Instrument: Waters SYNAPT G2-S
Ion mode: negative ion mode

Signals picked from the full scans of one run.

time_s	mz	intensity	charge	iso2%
23	466.855	9.1e3	-	-
23	238.932	9.1e3	-	-
23	666.841	8.8e3	-	-
23	530.866	8.5e3	-	-
23	330.880	8.0e3	-	-
23	265.875	6.7e3	-	-
23	254.926	6.5e3	-	-
23	524.849	5.7e3	-	-
23	440.886	5.3e3	-	-
23	368.890	5.0e3	-	-
23	322.912	4.9e3	-	-
23	329.844	4.6e3	-	-
23	231.946	4.6e3	-	-
23	456.861	4.6e3	-	-
23	592.836	4.4e3	-	-
23	576.861	4.2e3	-	-
23	508.874	4.2e3	-	-
23	233.943	4.1e3	-	-
23	333.839	4.1e3	-	-
23	240.929	4.0e3	-	-
23	165.979	4.0e3	-	-
23	208.961	3.9e3	-	-
23	472.833	3.8e3	-	-
23	660.823	3.5e3	-	-
23	344.936	3.4e3	-	-
23	676.796	3.4e3	-	-
23	444.874	3.3e3	-	-
23	276.948	3.2e3	-	-
23	358.874	3.1e3	-	-
23	523.187	3.1e3	-	-
23	580.836	3.1e3	-	-
23	572.853	3.1e3	-	-
23	392.895	3.0e3	-	-
23	460.839	3.0e3	-	-
23	333.938	3.0e3	-	-
23	922.046	2.8e3	1	-
23	265.950	2.8e3	-	-
23	528.825	2.8e3	-	-
23	540.821	2.7e3	-	-
23	424.911	2.7e3	-	-
23	612.788	2.6e3	-	-
23	376.885	2.6e3	-	-
23	277.123	2.5e3	-	-
23	192.929	2.5e3	-	-
23	186.939	2.5e3	-	-
23	324.907	2.5e3	-	-
23	129.976	2.4e3	-	-
23	300.903	2.4e3	-	-
23	596.812	2.4e3	-	-
23	950.998	2.4e3	-	-
23	855.059	2.3e3	1	-
23	544.797	2.3e3	-	-
23	884.013	2.2e3	-	-
23	608.809	2.1e3	-	-
23	256.920	2.1e3	-	-
23	134.047	1.9e3	-	-
23	356.924	1.9e3	-	-
23	411.880	1.9e3	-	-
23	272.959	1.8e3	-	-
23	444.861	1.7e3	-	-
23	972.980	1.7e3	-	-
23	267.872	1.6e3	-	-
23	257.919	1.6e3	-	-
23	386.859	1.5e3	-	-
23	357.088	1.5e3	-	-
23	430.838	1.5e3	-	-
23	618.799	1.4e3	-	-
23	194.924	1.4e3	-	-
23	422.839	1.4e3	-	-
23	182.897	1.3e3	-	-
23	430.861	1.2e3	-	-
23	196.905	1.1e3	-	-
23	502.858	9.6e2	-	-
26	399.100	1.0e4	1	-
26	263.878	7.5e3	-	-
26	331.842	6.8e3	-	-
26	224.804	6.6e3	-	-
26	288.936	6.5e3	1	-
26	223.798	5.3e3	-	-
26	226.801	5.1e3	-	-
26	381.089	4.7e3	-	-
26	363.774	4.1e3	-	-
26	213.964	3.3e3	-	-
26	361.776	2.6e3	-	-
26	372.900	2.6e3	-	-
26	750.134	2.3e3	-	-
26	232.915	1.9e3	-	-
26	467.086	1.7e3	-	-
26	332.870	1.5e3	-	-
26	586.819	1.3e3	-	-
26	904.995	1.2e3	-	-
26	390.875	7.8e2	-	-
26	339.078	7.4e2	-	-
28	309.102	3.2e3	-	-
28	437.221	2.9e3	-	-
28	232.764	2.8e3	-	-
28	234.762	2.2e3	-	-
28	230.766	1.8e3	-	-
28	346.056	1.8e3	-	-
28	305.916	1.4e3	-	-
28	96.970	1.1e3	-	-
28	446.833	1.1e3	-	-
30	489.214	4.7e3	-	-
30	297.153	4.3e3	1	-
30	688.492	2.3e3	1	-
30	686.476	2.1e3	1	-
30	379.155	1.3e3	-	-
30	551.185	1.1e3	-	-
32	421.227	4.0e4	1	6
32	312.172	2.4e3	-	-
32	527.660	1.4e3	-	-
32	539.257	7.9e2	-	-
32	224.914	7.6e2	-	-
32	313.166	7.5e2	-	-
32	252.903	7.4e2	-	-
32	278.904	7.3e2	-	-
32	602.794	6.2e2	-	-
32	351.222	5.3e2	-	-
34	577.309	1.4e3	-	-
34	851.089	1.1e3	-	-
34	567.287	1.0e3	-	-
34	270.865	6.4e2	-	-
34	474.521	6.1e2	-	-
37	624.355	7.0e2	-	-
39	457.513	5.8e2	-	-
39	381.113	5.5e2	-	-
39	845.327	5.4e2	-	-
39	521.246	5.4e2	-	-
41	728.153	1.1e4	1	12
41	163.929	1.2e3	-	-
41	404.556	5.5e2	-	-
43	521.156	9.0e2	-	-
43	528.163	8.3e2	-	-
43	321.211	8.1e2	-	-
43	1048.264	8.0e2	-	-
43	465.306	6.5e2	-	-
43	292.869	6.0e2	-	-
43	338.841	5.9e2	-	-
43	424.794	4.3e2	-	-
45	228.893	8.5e2	-	-
45	278.915	7.4e2	-	-
45	1044.293	7.0e2	-	-
45	1043.320	5.9e2	-	-
45	343.213	4.0e2	-	-
45	585.363	3.7e2	-	-
49	195.912	1.1e3	-	-
49	278.900	7.8e2	-	-
49	337.876	7.6e2	-	-
49	1029.298	7.1e2	-	-
49	538.783	6.3e2	-	-
49	294.870	4.8e2	-	-
51	342.835	1.0e3	-	-
51	213.056	7.0e2	-	-
51	260.882	4.4e2	-	-
53	486.119	1.4e3	-	-
53	460.842	9.3e2	-	-
53	473.635	7.2e2	-	-
53	470.795	6.1e2	-	-
53	184.919	5.4e2	-	-
53	101.941	5.2e2	-	-
53	586.820	4.6e2	-	-
53	272.899	4.1e2	-	-
53	167.034	4.1e2	-	-
55	260.933	6.2e2	-	-
55	408.792	5.8e2	-	-
55	500.657	5.3e2	-	-
55	108.989	5.3e2	-	-
55	1054.299	4.9e2	-	-
57	1055.235	1.3e3	-	-
57	1056.329	7.8e2	-	-
57	242.911	6.4e2	-	-
57	194.925	5.5e2	-	-
57	367.266	4.6e2	-	-
60	203.938	1.2e3	-	-
60	973.159	5.6e2	-	-
60	294.182	5.3e2	-	-
60	508.750	4.8e2	-	-
62	118.993	7.4e2	-	-
62	131.970	6.9e2	-	-
62	341.837	6.2e2	-	-
62	319.892	6.0e2	-	-
62	419.998	5.6e2	-	-
62	1023.170	4.9e2	-	-
64	610.340	7.9e2	-	-
64	207.976	6.0e2	-	-
64	219.175	3.9e2	-	-
66	290.892	7.2e2	-	-
66	845.323	6.8e2	-	-
66	602.314	5.5e2	-	-
66	360.878	4.2e2	-	-
68	192.931	8.9e2	-	-
68	305.917	8.3e2	-	-
68	435.965	7.2e2	-	-
68	421.490	5.9e2	-	-
68	120.938	5.8e2	-	-
68	382.093	5.3e2	-	-
68	886.001	5.1e2	-	-
68	288.994	4.8e2	-	-
71	527.114	1.7e3	-	-
71	526.647	7.3e2	-	-
